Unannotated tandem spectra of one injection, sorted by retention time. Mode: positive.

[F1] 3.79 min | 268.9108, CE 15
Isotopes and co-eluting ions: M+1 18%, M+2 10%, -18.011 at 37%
[
1) 108.9936, 436
2) 112.9650, 371
3) 125.0334, 371
4) 133.1511, 371
5) 138.8731, 661
6) 141.0709, 484
7) 149.9080, 436
8) 155.8545, 478
9) 155.8595, 490
10) 157.8712, 403
11) 164.0393, 548
12) 167.9120, 646
13) 169.8666, 581
14) 173.1337, 500
15) 173.9159, 419
16) 188.8648, 516
17) 210.8804, 1000
18) 223.2241, 548
]

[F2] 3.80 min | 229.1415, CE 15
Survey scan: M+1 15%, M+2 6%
[
1) 69.0590, 96
2) 81.9484, 138
3) 123.8712, 89
4) 130.0673, 99
5) 131.9099, 89
6) 132.9037, 1000
7) 134.9019, 167
8) 148.0239, 99
9) 148.8964, 85
10) 149.9090, 241
11) 149.9514, 160
12) 150.9153, 348
13) 151.0410, 117
14) 151.9055, 89
15) 152.0601, 120
16) 162.0658, 142
17) 182.0048, 121
18) 190.9184, 114
]

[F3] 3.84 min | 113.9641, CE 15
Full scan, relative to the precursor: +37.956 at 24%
[
1) 59.0759, 512
2) 81.0503, 1000
3) 86.1076, 366
4) 90.9428, 582
]

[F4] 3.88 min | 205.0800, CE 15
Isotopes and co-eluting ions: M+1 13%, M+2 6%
[
1) 84.9597, 164
2) 106.0646, 235
3) 117.0736, 224
4) 120.9512, 150
5) 120.9553, 113
6) 126.9487, 229
7) 132.9017, 131
8) 132.9067, 107
9) 133.1411, 120
10) 138.9640, 257
11) 139.0121, 115
12) 148.9209, 126
13) 149.9059, 1000
14) 163.0328, 98
15) 164.0379, 262
16) 164.9063, 120
17) 165.9212, 104
18) 167.9170, 377
]

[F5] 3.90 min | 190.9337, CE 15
[
1) 59.0149, 541
2) 98.9320, 567
3) 107.0518, 406
4) 108.0557, 392
5) 110.0107, 351
6) 112.0733, 541
7) 119.0759, 351
8) 133.0132, 838
9) 134.9046, 351
10) 135.0443, 351
11) 136.9933, 514
12) 150.9158, 784
13) 152.9022, 1000
14) 166.8289, 500
15) 168.9215, 348
16) 169.9277, 473
17) 173.8042, 378
18) 182.7817, 365
]

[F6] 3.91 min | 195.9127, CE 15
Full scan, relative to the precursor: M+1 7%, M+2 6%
[
1) 71.9430, 1000
2) 80.0586, 831
3) 96.9411, 356
4) 109.9838, 322
5) 113.9663, 780
6) 114.1304, 780
7) 115.0303, 271
8) 115.9628, 489
9) 140.9122, 390
10) 156.9594, 373
11) 160.8369, 390
12) 168.8591, 254
]

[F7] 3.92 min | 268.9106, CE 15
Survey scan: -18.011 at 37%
[
1) 115.0582, 581
2) 127.0398, 484
3) 148.9206, 419
4) 165.0721, 645
5) 167.9344, 355
6) 168.9173, 758
7) 169.8674, 629
8) 174.9042, 371
9) 182.9377, 403
10) 188.8616, 823
11) 195.8242, 791
12) 204.8871, 1000
13) 208.8665, 468
14) 210.8836, 436
15) 211.8684, 371
16) 226.9259, 419
17) 241.1861, 500
18) 251.1803, 452
]

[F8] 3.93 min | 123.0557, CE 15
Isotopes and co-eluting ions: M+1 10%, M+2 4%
[
1) 84.9600, 1000
2) 123.0553, 1000
]

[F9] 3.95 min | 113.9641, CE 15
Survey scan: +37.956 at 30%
[
1) 50.0759, 556
2) 64.9805, 815
3) 88.8917, 815
4) 88.9044, 704
5) 101.9191, 704
6) 104.0050, 1000
]

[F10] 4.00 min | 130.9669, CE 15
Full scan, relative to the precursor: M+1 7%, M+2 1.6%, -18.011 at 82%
[
1) 88.0060, 1000
2) 98.9624, 485
]

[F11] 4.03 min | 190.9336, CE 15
[
1) 67.9046, 547
2) 74.9139, 484
3) 87.8803, 373
4) 105.0683, 453
5) 107.0499, 469
6) 112.0103, 375
7) 118.9574, 344
8) 121.9382, 578
9) 132.9049, 1000
10) 134.0280, 422
11) 135.0427, 812
12) 136.0999, 484
13) 146.8767, 516
14) 146.8928, 344
15) 149.9091, 309
16) 150.9174, 641
17) 152.9083, 531
18) 159.1127, 391
]

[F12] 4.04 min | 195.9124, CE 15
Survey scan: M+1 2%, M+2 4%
[
1) 71.9281, 218
2) 72.9365, 564
3) 87.9474, 603
4) 96.9605, 282
5) 113.9639, 436
6) 120.9535, 1000
7) 136.0468, 291
8) 136.0520, 308
9) 139.0880, 192
10) 140.8945, 343
11) 150.9115, 384
12) 156.9623, 513
13) 157.9729, 321
14) 173.9302, 192
15) 188.1509, 449
]

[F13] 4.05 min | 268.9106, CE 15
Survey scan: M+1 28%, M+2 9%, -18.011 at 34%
[
1) 94.0409, 258
2) 128.8793, 230
3) 129.0722, 276
4) 132.9041, 1000
5) 134.9005, 258
6) 135.0772, 221
7) 148.9211, 294
8) 149.9091, 580
9) 150.9175, 322
10) 153.8667, 193
11) 154.9199, 313
12) 156.8679, 218
13) 171.9116, 193
14) 177.9062, 193
15) 185.9471, 249
16) 210.8788, 423
17) 212.8754, 405
18) 213.1144, 497
]

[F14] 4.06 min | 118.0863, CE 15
[
1) 80.2532, 1000
2) 118.0845, 740
]

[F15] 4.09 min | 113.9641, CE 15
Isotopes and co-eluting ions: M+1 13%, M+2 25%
[
1) 60.0816, 284
2) 67.9578, 388
3) 69.9242, 224
4) 74.0224, 507
5) 75.0448, 507
6) 76.1114, 284
7) 81.9102, 1000
8) 81.9525, 299
9) 81.9659, 292
10) 106.9048, 731
]

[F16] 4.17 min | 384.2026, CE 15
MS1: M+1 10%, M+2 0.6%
[
1) 67.9071, 156
2) 93.0275, 156
3) 114.0061, 136
4) 130.0128, 180
5) 162.1731, 208
6) 180.8717, 361
7) 186.0100, 224
8) 220.8827, 180
9) 226.8134, 136
10) 230.7778, 140
11) 256.0592, 249
12) 287.8214, 152
13) 289.3496, 136
14) 292.7319, 136
15) 347.8171, 184
16) 359.1184, 164
17) 366.8653, 176
18) 384.2020, 1000
]

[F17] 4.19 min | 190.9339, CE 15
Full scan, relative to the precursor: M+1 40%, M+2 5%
[
1) 72.9383, 600
2) 77.0397, 500
3) 107.0500, 900
4) 111.9677, 625
5) 112.9583, 400
6) 135.0494, 1000
7) 136.0488, 575
8) 152.9103, 575
9) 154.9488, 725
10) 164.0460, 525
]

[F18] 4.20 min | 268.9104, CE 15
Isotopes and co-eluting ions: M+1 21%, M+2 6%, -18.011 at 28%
[
1) 95.9187, 532
2) 155.8626, 1000
3) 155.9021, 532
4) 169.1000, 894
5) 169.9144, 681
6) 171.8629, 638
7) 181.1065, 915
8) 184.8613, 894
9) 191.9719, 553
10) 196.0209, 702
11) 198.9232, 596
12) 208.9028, 681
13) 210.8806, 841
14) 210.8867, 977
15) 222.9196, 681
16) 234.8059, 660
17) 236.1699, 681
18) 257.1051, 745
]

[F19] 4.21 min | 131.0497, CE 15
[
1) 72.9408, 865
2) 98.9951, 505
3) 103.0534, 633
4) 117.0575, 1000
]

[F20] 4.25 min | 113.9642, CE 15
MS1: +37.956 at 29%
[
1) 95.6501, 1000
]

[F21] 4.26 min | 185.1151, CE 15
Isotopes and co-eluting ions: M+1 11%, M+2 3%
[
1) 89.9397, 562
2) 98.9640, 368
3) 98.9765, 276
4) 100.9323, 404
5) 100.9565, 1000
6) 102.9544, 263
7) 131.0738, 386
8) 145.9811, 316
9) 169.0978, 455
]

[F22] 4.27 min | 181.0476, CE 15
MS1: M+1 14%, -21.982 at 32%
[
1) 78.9660, 556
2) 84.9615, 944
3) 97.9457, 417
4) 97.9703, 1000
5) 98.9608, 833
6) 101.9571, 472
7) 125.9043, 558
8) 125.9083, 470
9) 131.8230, 417
10) 156.0928, 444
]

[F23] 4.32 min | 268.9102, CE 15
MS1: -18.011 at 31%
[
1) 120.8785, 407
2) 134.9123, 481
3) 146.9243, 444
4) 149.9058, 370
5) 150.9169, 370
6) 167.0318, 611
7) 167.9184, 389
8) 171.0708, 407
9) 187.9974, 407
10) 193.8722, 667
11) 202.8544, 611
12) 209.0221, 833
13) 210.8804, 1000
14) 211.8367, 499
15) 216.7928, 518
16) 228.8925, 500
17) 230.1076, 370
18) 255.0634, 370
]

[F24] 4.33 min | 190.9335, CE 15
[
1) 97.9703, 340
2) 107.0478, 928
3) 107.0538, 417
4) 115.9745, 1000
5) 132.9066, 310
6) 133.9048, 293
7) 135.0460, 621
8) 171.9254, 431
]

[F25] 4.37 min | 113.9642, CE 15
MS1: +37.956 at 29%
[
1) 56.9655, 500
2) 62.8845, 241
3) 65.0841, 448
4) 89.9292, 1000
]

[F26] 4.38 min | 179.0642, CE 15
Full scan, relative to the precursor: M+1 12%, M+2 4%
[
1) 91.0397, 115
2) 96.9626, 194
3) 96.9712, 81
4) 98.9610, 223
5) 109.0088, 120
6) 117.0329, 99
7) 132.9041, 72
8) 135.0149, 323
9) 136.0216, 1000
10) 136.1641, 81
11) 137.0273, 160
12) 138.9568, 89
13) 139.9878, 102
14) 164.0352, 184
15) 164.0411, 208
16) 165.0429, 124
17) 165.0665, 67
18) 179.0639, 634
]

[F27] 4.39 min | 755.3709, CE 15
[
1) 203.0674, 421
2) 217.1328, 349
3) 279.2528, 434
4) 283.1385, 410
5) 308.0704, 410
6) 373.7401, 398
7) 387.1861, 759
8) 395.1742, 337
9) 402.0027, 398
10) 464.2468, 361
11) 511.7426, 337
12) 550.8097, 603
13) 568.4199, 675
14) 643.6389, 699
15) 646.7931, 446
16) 681.3173, 446
17) 711.3827, 590
18) 714.8063, 1000
]

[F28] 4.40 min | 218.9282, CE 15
[
1) 71.0846, 319
2) 115.0540, 268
3) 119.0652, 338
4) 121.0997, 338
5) 128.0627, 211
6) 132.9066, 376
7) 136.9277, 253
8) 150.0338, 268
9) 177.0478, 423
10) 178.2245, 1000
11) 181.0213, 535
12) 191.9346, 761
13) 192.8706, 282
14) 204.1372, 408
]

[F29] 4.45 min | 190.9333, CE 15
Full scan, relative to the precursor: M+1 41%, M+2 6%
[
1) 56.9442, 151
2) 86.9321, 192
3) 96.9626, 293
4) 107.0490, 1000
5) 112.9489, 311
6) 115.9427, 222
7) 133.9086, 192
8) 135.9818, 141
9) 146.0963, 171
10) 150.9178, 394
11) 170.9174, 192
]

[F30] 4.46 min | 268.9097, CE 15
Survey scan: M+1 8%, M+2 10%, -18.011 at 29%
[
1) 116.9079, 778
2) 139.8645, 571
3) 139.9905, 286
4) 149.9238, 365
5) 150.9147, 444
6) 151.8633, 313
7) 153.8684, 381
8) 168.1440, 492
9) 178.9768, 635
10) 189.0225, 603
11) 192.8691, 413
12) 192.9091, 286
13) 207.1016, 270
14) 209.0185, 381
15) 209.0467, 476
16) 210.8738, 302
17) 210.8818, 508
18) 228.9090, 1000
]

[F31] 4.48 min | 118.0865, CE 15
[
1) 98.8999, 1000
]

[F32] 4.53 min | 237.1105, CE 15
[
1) 116.9099, 39
2) 130.8963, 41
3) 132.9037, 1000
4) 133.9119, 274
5) 144.0902, 63
6) 149.9066, 606
7) 149.9278, 89
8) 150.9124, 166
9) 151.9208, 100
10) 154.9075, 52
11) 156.8902, 164
12) 167.9174, 182
13) 168.9243, 151
14) 169.9382, 123
15) 176.1062, 53
16) 179.9471, 50
17) 193.1171, 75
18) 195.9123, 143
]

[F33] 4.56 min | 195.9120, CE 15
[
1) 72.9362, 782
2) 83.9867, 418
3) 86.9526, 709
4) 107.0509, 400
5) 118.9638, 436
6) 120.9555, 964
7) 122.9514, 1000
8) 124.8661, 400
9) 127.0527, 582
10) 133.0980, 509
11) 135.9225, 582
12) 158.9605, 527
13) 168.1412, 655
14) 171.0915, 655
15) 176.0315, 436
16) 178.1204, 400
17) 180.8104, 509
18) 183.9500, 746
]

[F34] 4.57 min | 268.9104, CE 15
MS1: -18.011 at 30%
[
1) 105.0686, 379
2) 113.9616, 246
3) 117.0467, 338
4) 136.0622, 225
5) 139.8664, 461
6) 155.8591, 1000
7) 157.8917, 358
8) 167.9174, 440
9) 172.8603, 287
10) 173.8714, 287
11) 193.0566, 297
12) 197.7908, 235
13) 211.0643, 246
14) 214.9398, 225
15) 228.8954, 235
16) 229.8919, 235
17) 245.8941, 379
18) 254.9280, 328
]

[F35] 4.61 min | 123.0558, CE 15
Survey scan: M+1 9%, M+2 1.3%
[
1) 123.0543, 1000
]

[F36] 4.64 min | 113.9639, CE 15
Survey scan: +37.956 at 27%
[
1) 49.9973, 435
2) 93.1175, 348
3) 97.9182, 739
4) 108.9527, 1000
5) 111.8819, 391
]

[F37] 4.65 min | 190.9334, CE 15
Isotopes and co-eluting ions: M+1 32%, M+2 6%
[
1) 105.0695, 274
2) 107.0485, 984
3) 107.0840, 242
4) 111.0307, 468
5) 113.9484, 419
6) 126.9752, 306
7) 131.9685, 465
8) 133.9062, 286
9) 134.8994, 613
10) 139.0553, 452
11) 142.1621, 1000
12) 148.8992, 303
13) 150.9159, 500
]

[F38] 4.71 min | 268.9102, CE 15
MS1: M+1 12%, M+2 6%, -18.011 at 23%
[
1) 105.0683, 1000
2) 132.0815, 400
3) 132.9044, 354
4) 139.8638, 351
5) 146.0724, 569
6) 149.9069, 461
7) 151.9147, 350
8) 153.9091, 338
9) 158.0983, 492
10) 171.8732, 338
11) 180.9201, 508
12) 182.0372, 508
13) 185.0560, 461
14) 185.0811, 431
15) 190.9807, 415
16) 194.9870, 415
17) 201.8669, 492
18) 203.8809, 600
]

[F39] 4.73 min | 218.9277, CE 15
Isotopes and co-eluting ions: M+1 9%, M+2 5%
[
1) 117.0361, 555
2) 120.9531, 716
3) 128.1511, 1000
4) 132.9032, 590
5) 143.0721, 595
6) 143.0785, 470
7) 151.9244, 1000
8) 161.9838, 744
9) 177.0490, 539
10) 202.0777, 487
11) 203.1950, 667
]

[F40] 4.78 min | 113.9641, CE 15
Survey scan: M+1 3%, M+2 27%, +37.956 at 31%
[
1) 60.9028, 742
2) 74.0213, 1000
3) 75.0126, 968
4) 85.0418, 645
5) 102.0785, 774
6) 104.1292, 742
]

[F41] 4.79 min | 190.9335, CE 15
[
1) 55.9116, 174
2) 107.0492, 244
3) 115.9677, 279
4) 127.1452, 163
5) 132.9043, 512
6) 135.0421, 1000
7) 135.0824, 255
8) 138.0001, 395
9) 150.9149, 186
10) 159.8749, 430
11) 173.1697, 349
12) 173.9293, 244
13) 178.1220, 256
]

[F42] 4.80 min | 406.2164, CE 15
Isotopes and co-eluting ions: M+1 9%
[
1) 169.0268, 354
2) 228.9786, 402
3) 262.8046, 348
4) 264.7957, 1000
5) 265.7996, 415
6) 298.1821, 561
7) 298.7975, 366
8) 320.2194, 354
9) 322.8088, 402
10) 329.3049, 683
11) 332.1208, 402
12) 332.7608, 386
13) 333.3105, 451
14) 343.3250, 549
15) 347.8170, 402
16) 356.8519, 378
17) 368.2202, 402
18) 385.0475, 329
]

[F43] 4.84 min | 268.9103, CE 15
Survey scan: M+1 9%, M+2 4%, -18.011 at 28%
[
1) 120.0870, 702
2) 130.9137, 342
3) 132.9052, 731
4) 145.1061, 612
5) 147.8525, 1000
6) 150.9152, 343
7) 165.0670, 761
8) 166.0737, 284
9) 171.8112, 328
10) 174.8822, 657
11) 180.9182, 672
12) 187.8512, 522
13) 199.8228, 418
14) 210.8824, 545
15) 212.8727, 299
16) 234.9508, 328
17) 235.1449, 448
18) 244.9843, 582
]

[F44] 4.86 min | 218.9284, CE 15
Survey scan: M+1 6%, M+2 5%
[
1) 56.9657, 419
2) 72.9624, 667
3) 105.0709, 297
4) 115.0570, 543
5) 120.9521, 1000
6) 128.0612, 348
7) 133.9134, 909
8) 134.9434, 697
9) 139.9646, 470
10) 143.0699, 424
11) 151.9240, 500
12) 156.9719, 268
13) 179.9059, 318
14) 181.8957, 348
15) 196.9017, 364
16) 198.8985, 439
17) 200.0651, 288
18) 204.0822, 485
]

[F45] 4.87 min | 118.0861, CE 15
[
1) 118.0847, 1000
]

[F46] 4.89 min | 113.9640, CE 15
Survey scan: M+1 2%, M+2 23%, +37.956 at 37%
[
1) 51.9709, 216
2) 52.8974, 414
3) 57.0317, 554
4) 70.8983, 203
5) 71.0744, 432
6) 84.9809, 257
7) 91.9775, 375
8) 94.8976, 662
9) 96.1155, 189
10) 99.9851, 284
11) 103.8477, 1000
12) 106.1468, 228
]

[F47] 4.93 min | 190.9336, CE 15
[
1) 113.9640, 409
2) 122.9703, 357
3) 132.9017, 696
4) 132.9067, 1000
5) 135.0453, 554
6) 149.9492, 518
7) 151.9144, 411
8) 167.9176, 500
9) 178.0753, 411
]

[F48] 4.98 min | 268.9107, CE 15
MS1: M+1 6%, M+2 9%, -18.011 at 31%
[
1) 96.9583, 486
2) 128.0656, 403
3) 132.9021, 416
4) 132.9063, 555
5) 138.9814, 431
6) 140.0125, 472
7) 155.8649, 681
8) 169.0162, 1000
9) 185.8789, 431
10) 186.9304, 542
11) 187.9225, 542
12) 191.9993, 458
13) 201.0822, 722
14) 210.8820, 931
15) 212.9481, 542
16) 214.0081, 445
17) 241.9875, 445
18) 245.9876, 514
]

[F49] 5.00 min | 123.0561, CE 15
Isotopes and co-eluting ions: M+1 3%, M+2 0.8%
[
1) 78.0312, 704
2) 123.0558, 1000
]

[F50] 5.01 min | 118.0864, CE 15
[
1) 118.0836, 1000
]

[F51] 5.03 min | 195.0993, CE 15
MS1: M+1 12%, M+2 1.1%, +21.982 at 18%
[
1) 68.0134, 295
2) 85.0380, 628
3) 89.0375, 333
4) 96.9648, 332
5) 102.1409, 513
6) 104.9197, 423
7) 108.0548, 503
8) 110.0289, 1000
9) 113.9664, 294
10) 118.9735, 433
11) 122.1288, 500
12) 135.0423, 385
13) 153.9743, 321
14) 162.8090, 282
15) 164.8911, 321
16) 167.0845, 487
17) 178.2182, 436
18) 190.9214, 308
]

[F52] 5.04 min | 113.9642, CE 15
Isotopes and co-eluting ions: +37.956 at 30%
[
1) 73.5265, 417
2) 102.4817, 1000
3) 102.6057, 694
]

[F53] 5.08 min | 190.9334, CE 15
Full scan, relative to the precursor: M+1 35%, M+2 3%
[
1) 107.0494, 328
2) 112.9919, 398
3) 135.0413, 1000
4) 138.0656, 170
5) 144.0799, 455
6) 146.8967, 534
7) 151.0335, 216
8) 153.0726, 216
9) 156.9740, 330
]

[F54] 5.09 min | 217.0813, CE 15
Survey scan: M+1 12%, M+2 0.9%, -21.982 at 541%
[
1) 94.9521, 857
2) 101.0264, 548
3) 115.0601, 595
4) 116.9109, 667
5) 128.0643, 1000
6) 133.9044, 476
7) 143.0743, 475
8) 145.1035, 786
9) 151.9272, 357
10) 156.9610, 524
11) 163.0548, 762
12) 163.9551, 381
13) 186.8605, 566
14) 193.0398, 333
15) 203.1452, 450
16) 215.0650, 810
]

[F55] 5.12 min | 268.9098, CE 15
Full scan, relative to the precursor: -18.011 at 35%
[
1) 67.0169, 526
2) 105.0682, 447
3) 112.8979, 290
4) 128.0637, 303
5) 132.9044, 947
6) 136.0667, 398
7) 140.9177, 342
8) 152.9007, 631
9) 155.8595, 934
10) 167.0859, 329
11) 167.8684, 303
12) 174.9019, 290
13) 180.1176, 1000
14) 182.9364, 816
15) 186.1084, 631
16) 207.0688, 303
17) 210.8862, 421
18) 238.1062, 382
]

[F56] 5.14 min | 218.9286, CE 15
[
1) 91.0534, 355
2) 97.9819, 466
3) 109.1009, 315
4) 117.0574, 370
5) 120.9268, 288
6) 122.9466, 343
7) 128.0853, 466
8) 132.9068, 353
9) 133.9112, 315
10) 136.9303, 449
11) 137.9822, 192
12) 142.0644, 397
13) 143.0677, 370
14) 152.9874, 438
15) 153.0454, 1000
16) 191.0786, 411
17) 204.0777, 272
]

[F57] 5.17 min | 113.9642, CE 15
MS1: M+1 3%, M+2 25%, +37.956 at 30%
[
1) 72.8478, 1000
]

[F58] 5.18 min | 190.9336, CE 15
[
1) 107.0471, 392
2) 132.8589, 716
3) 132.9077, 1000
4) 133.9023, 203
5) 134.9047, 351
6) 135.0444, 622
7) 151.9120, 419
]

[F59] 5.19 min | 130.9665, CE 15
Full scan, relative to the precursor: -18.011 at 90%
[
1) 69.2260, 518
2) 77.6793, 552
3) 89.4146, 1000
4) 91.0541, 518
5) 99.5122, 995
6) 101.9492, 793
]

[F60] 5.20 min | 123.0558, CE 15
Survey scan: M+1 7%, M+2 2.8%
[
1) 56.3627, 1000
2) 89.9369, 754
3) 105.6969, 780
]

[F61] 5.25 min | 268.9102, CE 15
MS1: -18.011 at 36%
[
1) 116.9344, 306
2) 139.8665, 319
3) 141.0008, 469
4) 143.0367, 490
5) 146.0619, 418
6) 155.8621, 357
7) 157.8582, 500
8) 159.0831, 337
9) 169.0661, 367
10) 183.9952, 338
11) 185.8848, 296
12) 194.0658, 357
13) 196.9045, 306
14) 206.1245, 296
15) 214.0054, 847
16) 236.0500, 459
17) 254.0405, 510
18) 256.9384, 1000
]

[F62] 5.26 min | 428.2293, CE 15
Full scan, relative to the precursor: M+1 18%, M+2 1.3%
[
1) 108.0807, 142
2) 197.0976, 57
3) 249.9603, 186
4) 256.0877, 52
5) 256.8288, 103
6) 260.8551, 140
7) 266.8030, 54
8) 270.8077, 80
9) 272.8278, 101
10) 288.3612, 116
11) 298.8053, 80
12) 338.8140, 88
13) 355.7677, 54
14) 369.8188, 57
15) 372.8189, 70
16) 378.3650, 111
17) 422.1021, 57
18) 428.2320, 1000
]

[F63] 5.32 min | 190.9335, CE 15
[
1) 77.0388, 329
2) 82.0341, 177
3) 107.9273, 177
4) 133.9029, 266
5) 135.0735, 1000
6) 150.9114, 569
7) 158.0370, 405
8) 168.9233, 291
9) 186.0841, 291
]

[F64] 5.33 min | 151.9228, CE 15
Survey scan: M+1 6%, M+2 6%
[
1) 72.9374, 1000
2) 92.0486, 358
3) 113.9659, 432
]

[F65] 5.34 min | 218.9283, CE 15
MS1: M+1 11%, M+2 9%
[
1) 116.0630, 312
2) 118.9185, 822
3) 118.9233, 337
4) 123.0180, 542
5) 126.0484, 771
6) 133.9107, 708
7) 138.9133, 521
8) 138.9632, 688
9) 139.0405, 622
10) 145.0652, 433
11) 150.9158, 458
12) 152.1176, 354
13) 168.9257, 583
14) 177.8980, 521
15) 179.0359, 559
16) 180.0276, 1000
17) 186.8578, 854
18) 205.1577, 375
]

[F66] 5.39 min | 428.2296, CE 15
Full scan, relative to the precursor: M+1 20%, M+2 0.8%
[
1) 122.9225, 85
2) 159.9928, 96
3) 165.9768, 92
4) 178.0565, 110
5) 183.1513, 135
6) 239.0780, 238
7) 245.8921, 96
8) 257.9800, 96
9) 321.7635, 89
10) 323.7721, 192
11) 326.7955, 107
12) 347.7648, 107
13) 349.0190, 131
14) 354.2678, 114
15) 366.0828, 89
16) 372.2765, 103
17) 417.3676, 174
18) 428.2326, 1000
]

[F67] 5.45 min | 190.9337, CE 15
[
1) 103.8657, 377
2) 107.0504, 361
3) 111.9708, 279
4) 116.9322, 257
5) 116.9485, 443
6) 132.9066, 1000
7) 135.0468, 490
8) 153.9074, 246
9) 160.0839, 672
]

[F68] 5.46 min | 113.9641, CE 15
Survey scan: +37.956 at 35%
[
1) 64.1205, 517
2) 81.2964, 1000
]

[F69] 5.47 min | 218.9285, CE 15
[
1) 100.9333, 219
2) 118.0643, 315
3) 118.9210, 312
4) 136.0251, 247
5) 139.9653, 397
6) 140.9580, 219
7) 141.0192, 1000
8) 143.0730, 767
9) 151.9226, 658
10) 162.8956, 397
11) 172.8670, 479
12) 176.0301, 260
13) 185.8680, 205
]

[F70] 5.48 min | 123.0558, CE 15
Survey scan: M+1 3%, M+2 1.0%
[
1) 60.7877, 631
2) 80.0499, 365
3) 123.0542, 1000
]

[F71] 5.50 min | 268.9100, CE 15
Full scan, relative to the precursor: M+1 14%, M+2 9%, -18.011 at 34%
[
1) 60.9609, 187
2) 132.9044, 258
3) 132.9088, 225
4) 139.8715, 395
5) 145.0478, 249
6) 145.1021, 194
7) 169.8032, 325
8) 171.8912, 159
9) 182.8697, 242
10) 183.9364, 263
11) 185.0930, 201
12) 193.9199, 166
13) 198.8793, 422
14) 208.8706, 166
15) 210.8769, 378
16) 210.8845, 1000
17) 228.8924, 561
18) 266.1330, 159
]

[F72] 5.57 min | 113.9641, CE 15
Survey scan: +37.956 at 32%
[
1) 57.9532, 488
2) 62.0683, 651
3) 85.0193, 1000
4) 104.0652, 645
]

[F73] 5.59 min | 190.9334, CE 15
[
1) 51.8966, 721
2) 84.9587, 814
3) 132.9011, 465
4) 144.0824, 604
5) 152.9837, 1000
]

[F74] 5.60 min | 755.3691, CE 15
[
1) 84.0800, 455
2) 167.1188, 432
3) 184.0751, 614
4) 196.0626, 670
5) 203.0629, 625
6) 392.2037, 432
7) 524.2766, 477
8) 595.6299, 489
9) 637.7915, 625
10) 644.3526, 568
11) 653.7927, 477
12) 681.3244, 875
13) 732.6093, 591
14) 742.6827, 636
15) 742.8549, 693
16) 746.1048, 1000
17) 749.8826, 670
18) 750.8615, 909
]

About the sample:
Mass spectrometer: Waters SYNAPT G2-S
